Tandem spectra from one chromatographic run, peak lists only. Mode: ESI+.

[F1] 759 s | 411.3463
176.064[42]
411.346[999]

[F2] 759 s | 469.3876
469.306[42]
469.387[999]

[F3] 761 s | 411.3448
411.345[999]

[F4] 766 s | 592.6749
589.393[18]
589.438[28]
592.678[999]

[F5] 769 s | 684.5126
683.442[55]
684.515[999]

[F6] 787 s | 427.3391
184.888[60]
203.052[34]
427.340[999]

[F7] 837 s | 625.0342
475.994[24]
477.990[38]
540.006[104]
558.017[36]
622.029[999]
623.032[166]

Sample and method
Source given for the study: food metagenome
Acquired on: maXis
Preparation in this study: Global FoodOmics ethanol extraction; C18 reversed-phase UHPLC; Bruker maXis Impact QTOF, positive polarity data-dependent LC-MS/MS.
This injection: method: C18 RP-UHPLC, positive mode, Bruker maXis Impact; material: yerba mate; extract: ethanol; setting: food; food type: Tea_leaf_unsweetened
Study: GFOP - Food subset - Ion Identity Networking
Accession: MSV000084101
